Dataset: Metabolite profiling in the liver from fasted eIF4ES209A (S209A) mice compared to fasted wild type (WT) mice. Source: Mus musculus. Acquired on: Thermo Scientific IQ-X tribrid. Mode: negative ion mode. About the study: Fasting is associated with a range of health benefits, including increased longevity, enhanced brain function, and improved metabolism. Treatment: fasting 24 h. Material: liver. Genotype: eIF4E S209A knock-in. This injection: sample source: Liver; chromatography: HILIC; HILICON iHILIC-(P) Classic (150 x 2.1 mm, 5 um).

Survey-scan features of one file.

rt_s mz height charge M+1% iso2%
106 480.309 2.2e6 1 30 4
106 476.278 2.0e6 1 24 -
106 249.150 1.8e6 2 31 -
106 345.207 1.2e6 1 23 -
106 365.233 7.9e5 1 20 -
106 499.307 7.7e5 1 38 -
106 157.087 5.8e5 1 10 -
106 391.286 5.4e5 1 24 -
106 329.197 5.2e5 1 21 18
106 283.192 4.4e5 - - -
106 135.945 4.2e5 - - -
106 283.264 4.2e5 1 19 -
106 164.095 4.1e5 - - -
106 128.570 3.6e5 - - -
106 629.355 3.6e5 - - -
106 141.092 3.4e5 - - -
106 343.191 3.4e5 1 17 -
106 471.312 3.4e5 1 36 -
106 303.660 3.3e5 2 33 -
106 503.338 3.1e5 1 30 -
106 128.573 2.8e5 - - -
107 325.202 1.6e6 1 19 -
107 343.665 1.6e6 2 37 -
107 487.306 1.0e6 1 39 -
107 517.285 9.5e5 1 21 -
107 162.097 8.4e5 2 20 -
107 281.249 7.5e5 1 17 -
107 279.233 7.3e5 1 19 -
107 304.676 5.0e5 2 43 -
107 688.337 4.4e5 1 32 -
107 170.082 4.3e5 - - -
107 303.233 2.9e5 1 24 -
107 237.124 2.8e5 1 17 -
107 334.133 2.5e5 - - -
109 452.278 5.7e6 1 24 4
109 131.071 4.4e6 1 6 -
109 628.325 1.8e6 1 31 8
109 202.108 7.7e5 - - -
109 271.191 7.3e5 1 17 -
109 481.236 4.9e5 1 28 -
109 135.092 4.2e5 - - -
109 214.108 4.0e5 - - -
109 236.093 3.5e5 - - -
109 159.103 2.6e5 - - -
109 275.150 2.4e5 - - -
110 584.357 8.8e6 1 31 6
110 437.267 3.9e6 1 24 3
110 604.325 2.3e6 1 35 10
110 206.082 1.9e6 1 10 -
110 565.362 8.9e5 1 27 -
110 463.283 6.9e5 - - -
110 457.236 6.2e5 1 24 -
110 307.166 5.5e5 2 35 -
110 189.034 4.6e5 - - -
110 522.356 4.1e5 1 27 -
110 450.263 3.5e5 1 22 -
110 578.257 3.4e5 1 25 -
110 677.354 3.2e5 1 32 13
110 975.641 3.0e5 1 41 -
110 542.326 2.9e5 1 31 -
112 580.325 5.1e6 1 30 -
112 582.341 2.8e6 1 29 -
112 204.066 6.3e5 - - -
112 257.147 5.9e5 2 35 -
112 561.331 5.0e5 1 35 -
112 459.252 3.8e5 - - -
112 563.346 2.9e5 - - -
113 172.098 3.4e6 1 8 -
113 435.252 2.9e6 1 22 -
113 433.236 2.4e6 1 23 -
113 173.118 7.4e5 1 7 -
113 210.044 7.3e5 - - -
113 222.026 5.0e5 - - -
113 570.341 4.3e5 1 26 -
113 223.798 4.0e5 - - -
113 928.568 3.8e5 1 54 -
113 932.599 3.7e5 1 43 13
113 130.087 3.2e5 - - -
113 518.325 3.1e5 1 48 -
113 530.279 3.0e5 1 28 -
113 221.800 2.9e5 - - -
113 930.582 2.5e5 1 39 -
113 423.252 2.4e5 - - -
115 556.325 2.0e7 1 28 6
115 409.236 1.1e7 1 21 3
115 537.331 2.6e6 1 25 4
115 494.325 1.2e6 1 29 5
115 405.265 7.6e5 1 25 -
115 123.902 7.3e5 - - -
115 180.019 7.2e5 1 6 -
115 336.657 4.5e5 2 35 -
115 214.833 3.7e5 - - -
115 212.835 3.2e5 - - -
115 125.900 3.0e5 - - -
115 546.285 2.8e5 1 31 -
115 78.959 2.7e5 - - -
116 158.082 6.5e6 1 7 -
116 904.568 1.0e6 1 47 14
116 208.103 9.2e5 2 21 -
116 417.213 8.3e5 1 26 -
